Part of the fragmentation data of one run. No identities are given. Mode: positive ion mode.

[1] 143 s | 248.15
short (up to 5%): 170.0817 | medium (5 to 30%): 198.1127,161.0714,141.0548,116.0708,115.0755,97.0650,88.0396,79.0546 | tall (over 30%): 230.1382,134.0813,102.0551

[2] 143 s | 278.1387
short (up to 5%): 260.1654,246.1340,234.1487,232.1338,218.1183,204.0867,170.0815,130.0868,128.0708,126.0552,111.0442,98.0602,84.0446 | medium (5 to 30%): 260.1278,196.0970,133.0525,102.0915 | tall (over 30%): 278.1393,158.0814

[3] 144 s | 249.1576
short (up to 5%): 231.1126,214.1231,188.1441 | tall (over 30%): 249.1576,231.1497

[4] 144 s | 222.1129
short (up to 5%): 148.0761,91.0544 | medium (5 to 30%): 161.0838,147.0680 | tall (over 30%): 222.1130,204.1023,176.1072

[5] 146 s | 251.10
medium (5 to 30%): 251.1028,233.1291,88.0395 | tall (over 30%): 146.0602

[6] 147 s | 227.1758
short (up to 5%): 115.0755,113.1074,79.0545 | medium (5 to 30%): 209.1651,114.0915,96.0808 | tall (over 30%): 227.1757

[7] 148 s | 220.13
short (up to 5%): 202.1227,202.0844,188.1069,188.0709,176.1070,174.1274,174.0914,170.0806,160.1120,160.0757,146.0968,142.0501,138.0547,128.0706,126.0551,114.0549,111.0440,110.0600,100.0758,86.0967,83.0492 | tall (over 30%): 220.1335

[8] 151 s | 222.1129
short (up to 5%): 204.1388,161.0836,148.0761,88.0750 | medium (5 to 30%): 190.0860,147.0681 | tall (over 30%): 222.1132,204.1023,176.1073

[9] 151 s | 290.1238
short (up to 5%): 84.0446 | medium (5 to 30%): 186.0765,168.0659,144.0658,126.0552,99.0443,98.0603,96.0445,85.0287 | tall (over 30%): 138.0552

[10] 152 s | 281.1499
short (up to 5%): 264.1213,249.1244,249.0932,235.1450,235.1107,227.1190,220.0980,219.1505,218.1188,217.1339,204.1026,195.1130,193.0990,175.0755,168.1022,166.0862,165.0775,136.0622,133.1015,124.0755,123.0799,122.0716,120.0811,119.0860 | medium (5 to 30%): 263.1396,263.1086,245.1293 | tall (over 30%): 281.1507

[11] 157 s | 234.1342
short (up to 5%): 188.1072 | medium (5 to 30%): 216.1385,216.1023,160.0971,143.0705,142.0866,131.0708,125.0599,116.0708,112.0758,111.0442,101.0599,100.0757,99.0442,86.0602,85.0286,84.0446,83.0494 | tall (over 30%): 202.1077,170.0815,152.0709,128.0708,114.0551,110.0602

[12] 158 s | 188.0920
medium (5 to 30%): 188.0917,173.0144,171.0656,170.0611,156.0660,144.0811,142.0502,129.0548,126.0552,125.0964,118.0656,114.0554,111.0443,110.0603,102.0916,100.0759,100.0395,96.0447,86.0604,85.0286,84.0447,83.0494,82.0653 | tall (over 30%): 170.0815,146.0813,146.0605,142.0866,128.0708

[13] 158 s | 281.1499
short (up to 5%): 264.0882,249.1237,246.1131,245.1282,235.1451,235.1105,231.1147,224.1287,221.0928,218.1183,200.0711,176.1076,176.0709,175.0874,165.1029,147.0920,147.0805,127.0390,110.0601,88.0392 | medium (5 to 30%): 264.1226,263.1395,263.1048,168.1022,166.0867,124.0759,120.0811 | tall (over 30%): 281.1506

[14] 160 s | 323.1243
short (up to 5%): 306.1361,287.1355,273.1222,261.1239,259.1061,247.1077,245.0920,233.1291,166.0868,135.0441,127.0390,126.0552,121.0287,111.0441,99.0443,87.0444 | medium (5 to 30%): 305.1494,291.1339,291.0977,277.1184,273.0877,263.1027,255.0768,187.0873,101.0600 | tall (over 30%): 323.1241,305.1133,287.1029

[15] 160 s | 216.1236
medium (5 to 30%): 198.1128,198.0551,184.0970,170.0812,156.1024,156.0658,152.0707,129.0916,128.0708,124.0760,113.0599,112.0760,111.0808,110.0604,100.0758,99.0442,98.0603,87.0807,86.0603,83.0495,79.0545,75.0444 | tall (over 30%): 216.1231,157.0863,142.0865,139.0756,125.0600,97.0650

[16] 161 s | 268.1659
medium (5 to 30%): 250.1070,236.1400,208.1452,169.0499,167.0819,127.0391,109.0762 | tall (over 30%): 268.1650,184.1084,124.0872

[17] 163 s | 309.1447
short (up to 5%): 291.1698,277.1496,274.1079,273.0874,265.1552,264.1232,259.1082,249.1226,247.1454,246.1120,245.1270,232.0975,231.1132,219.1134,204.1027,136.0760,119.0856,111.0443,110.0603,84.0810 | medium (5 to 30%): 292.1195,291.1341,291.0972,277.1185,273.1227,263.1389,124.0760 | tall (over 30%): 309.1453

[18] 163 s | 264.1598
short (up to 5%): 246.1504,190.1227 | medium (5 to 30%): 246.1122,120.0572 | tall (over 30%): 264.1598,246.9619

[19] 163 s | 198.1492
short (up to 5%): 180.1015,166.0867,138.1281,124.0761,110.0604,98.0967 | medium (5 to 30%): 138.0917,124.1123 | tall (over 30%): 198.1490,166.1230

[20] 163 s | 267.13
short (up to 5%): 249.1591,222.1129,133.1017,99.0442 | medium (5 to 30%): 250.1076,235.1081,221.1304,203.1192,117.0550 | tall (over 30%): 249.1242,231.1138

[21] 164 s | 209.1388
short (up to 5%): 191.1252 | medium (5 to 30%): 191.0896,147.1017,133.0862 | tall (over 30%): 103.0756,89.0599

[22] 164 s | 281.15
short (up to 5%): 264.1223,264.0887,263.1044,249.1239,249.0875,246.1125,245.1288,235.1461,235.1113,231.1135,223.1160,222.1127,221.0936,218.1183,217.0864,203.1196,176.1076,175.1120,162.0919,161.0963,135.0918,124.0759,119.0857,105.0702 | medium (5 to 30%): 263.1395,165.1027,147.0919 | tall (over 30%): 281.1506

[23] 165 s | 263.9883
tall (over 30%): 246.9618,120.0572

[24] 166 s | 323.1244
short (up to 5%): 306.0965,261.1249,260.0916,259.1062,255.0789,174.0554,163.0394,155.0343,139.0390,135.0448,126.0557,121.0290,99.0441,97.0287,81.0339 | medium (5 to 30%): 305.1501,291.1328,287.1032,277.1179,273.0875,259.0726,127.0392,111.0443,101.0599,87.0443 | tall (over 30%): 323.1241,305.1134,291.0980

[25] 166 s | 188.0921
short (up to 5%): 82.0290 | medium (5 to 30%): 188.0921,96.0445,86.0602 | tall (over 30%): 156.0657,146.0814,128.0707,114.0551

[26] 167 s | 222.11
short (up to 5%): 204.1392,148.0757,91.0545 | medium (5 to 30%): 176.1074,163.0758,162.0914,161.0840 | tall (over 30%): 222.1132,204.1024,190.0866

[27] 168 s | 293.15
short (up to 5%): 276.1245,275.1041,261.1234,257.1296,249.1597,248.1292,247.1451,247.1076,243.1139,233.1298,231.1498,230.1176,167.0820,159.1172,159.0806,145.1017,136.0760,124.0760,123.0800,122.0603,111.0442,109.0650,99.0443,95.0492,86.0967,85.0286 | medium (5 to 30%): 275.1399 | tall (over 30%): 293.1508

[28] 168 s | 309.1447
short (up to 5%): 291.1700,277.1526,277.0822,274.1056,265.1554,264.1241,263.1012,259.1061,246.1131,245.1271,233.1292,220.0981,203.1072,190.0863,189.0910,148.0762,133.1014,124.0760,120.0810,86.0966 | medium (5 to 30%): 292.1195,291.0974,277.1189,273.1232,263.1414,247.1452 | tall (over 30%): 309.1452,291.1341

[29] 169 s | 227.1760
short (up to 5%): 83.0858 | tall (over 30%): 227.1758,209.1652,100.1122

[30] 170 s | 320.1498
short (up to 5%): 302.1454,285.0951,240.1393,221.0955,202.1590 | medium (5 to 30%): 276.1593,258.1492,202.1231 | tall (over 30%): 320.1500,230.1544

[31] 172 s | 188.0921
short (up to 5%): 82.0290 | medium (5 to 30%): 188.0920,96.0445,86.0602 | tall (over 30%): 156.0657,146.0813,128.0707,114.0551

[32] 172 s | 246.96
medium (5 to 30%): 119.0492,91.0545 | tall (over 30%): 246.9618,120.0572

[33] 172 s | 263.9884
tall (over 30%): 246.9619,120.0572

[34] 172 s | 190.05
medium (5 to 30%): 158.0818,98.0602 | tall (over 30%): 190.0502,162.0553,75.0444

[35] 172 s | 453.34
medium (5 to 30%): 209.1653 | tall (over 30%): 227.1759,100.1122

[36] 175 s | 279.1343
short (up to 5%): 262.1442,262.1067,261.1585,247.1451,243.1142,235.1438,234.1129,233.1304,219.1154,217.1339,201.1039,190.1233,188.0945,187.0878,175.0876,174.0792,173.0966,165.0911,149.0238,145.1017,139.0759,124.0759,97.0648 | medium (5 to 30%): 247.1080,229.0978,95.0493 | tall (over 30%): 279.1348,261.1239

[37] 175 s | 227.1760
short (up to 5%): 83.0858 | tall (over 30%): 227.1759,209.1654,100.1123

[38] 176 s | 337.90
short (up to 5%): 274.8703 | medium (5 to 30%): 337.9025,320.8760,302.8653,278.8653 | tall (over 30%): 291.8969,212.9788

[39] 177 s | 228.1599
short (up to 5%): 210.1680,210.1130,196.1324,196.0975,196.0601,178.1229,168.0654,161.0969,154.0872,150.0552,128.0706,124.0758,105.0699,102.0551,101.1156,100.1122,95.0855,94.0655,93.0701,91.0546,82.0655 | medium (5 to 30%): 210.1494,156.1023,154.1230,133.1014,119.0858 | tall (over 30%): 228.1595,136.1124

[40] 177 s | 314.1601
short (up to 5%): 236.0927 | medium (5 to 30%): 297.1573,296.1502,296.1137,279.0866,278.1025,250.1089,240.1605,237.0759,182.0499,175.0975,157.0980,153.0553,147.0653,144.1023,133.0862,131.0708,110.0605,107.0494,87.0443,86.0965,79.0545 | tall (over 30%): 314.1615,255.0865,135.0442,103.0392,89.0599,85.0287

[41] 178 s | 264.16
short (up to 5%): 246.9617,246.1498,204.1387,204.1011,200.1081,190.1224,177.1025 | medium (5 to 30%): 218.1183 | tall (over 30%): 264.1599,246.1126

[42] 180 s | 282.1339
short (up to 5%): 222.1491,190.0866,162.0912 | medium (5 to 30%): 250.1069,236.1283,232.0972,204.1023,194.1174,176.1071 | tall (over 30%): 282.1338,264.1228

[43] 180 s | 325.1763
short (up to 5%): 308.1497,281.1493,262.1086,220.0964,141.0551 | medium (5 to 30%): 308.1135,307.1654,307.1277,293.1503,293.1136,289.1150,280.1186,279.1318,261.1209,250.1443,247.1456,230.1185,218.1182,190.1227,190.0870,173.0963,155.0706,124.0760,108.0812 | tall (over 30%): 325.1785,278.1389,153.1025,136.0760

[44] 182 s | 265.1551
short (up to 5%): 248.1278,233.1286,203.1186 | medium (5 to 30%): 247.1106,219.1500 | tall (over 30%): 265.1549,247.1445

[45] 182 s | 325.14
medium (5 to 30%): 308.1504,308.1129,307.1661,293.1508,293.1132,290.1024,280.1179,279.1325,265.1184,263.1417,262.1080,261.1223,250.1445,247.1444,218.1180,201.0908,190.1223,173.0965,155.0709,145.1013,124.0760,110.0602,108.0807 | tall (over 30%): 325.1391,307.1281,278.1390,153.1026,136.0760

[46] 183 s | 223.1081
medium (5 to 30%): 206.0815,205.1346,164.0710,163.0871,120.0446,118.0653,102.0551,88.0395 | tall (over 30%): 174.0553,146.0603,136.0760,113.0235,94.0653

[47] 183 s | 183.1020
medium (5 to 30%): 166.0866,147.0807,141.0912,137.0600,127.0756,123.0444,121.1014,119.0858,113.9640,109.1014,109.0650,105.0703,95.0493,85.0652,81.0702,79.0545 | tall (over 30%): 183.1017,165.1107,165.0914,155.1069,137.0963,125.0600,124.0760,123.0806,99.0442,97.0650,95.0857,93.0701

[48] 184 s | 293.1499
short (up to 5%): 276.1247,275.1057,249.1603,248.1281,247.1473,247.1089,243.1137,233.1302,230.1177,220.1195,219.1155,219.0701,215.1200,206.1050,173.0963,159.1171,146.0604,136.0759,131.0857,130.0864,124.0761,119.0857,111.0443,110.0604,85.0285 | medium (5 to 30%): 275.1394,261.1234 | tall (over 30%): 293.1505

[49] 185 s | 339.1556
short (up to 5%): 322.1323,322.0928,321.1834,304.1188,293.1500,293.1114,279.1349,276.1237,275.1366,275.0967,261.1227,257.0817,234.1125,215.1079,187.1123,173.0965,159.1172,159.0808,131.0861,111.0441,109.0650,107.0855 | medium (5 to 30%): 321.1066,307.1290,303.1339,289.1185 | tall (over 30%): 339.1561,321.1451

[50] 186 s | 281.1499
short (up to 5%): 264.1227,120.0809 | medium (5 to 30%): 249.1238,235.1457,231.1137,203.1192,189.1029 | tall (over 30%): 281.1503,263.1395

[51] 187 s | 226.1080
short (up to 5%): 208.1339,194.0447,166.0847,165.0550 | medium (5 to 30%): 209.0809,180.1021,109.0651,81.0702 | tall (over 30%): 226.1078,208.0972,137.0600

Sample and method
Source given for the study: environmental samples
Acquired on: Q Exactive
Study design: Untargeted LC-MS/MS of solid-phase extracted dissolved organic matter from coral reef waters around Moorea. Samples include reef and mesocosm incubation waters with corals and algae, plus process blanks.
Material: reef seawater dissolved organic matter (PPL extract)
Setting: coral reef, Moorea
Extract: solid-phase extraction (PPL)
Data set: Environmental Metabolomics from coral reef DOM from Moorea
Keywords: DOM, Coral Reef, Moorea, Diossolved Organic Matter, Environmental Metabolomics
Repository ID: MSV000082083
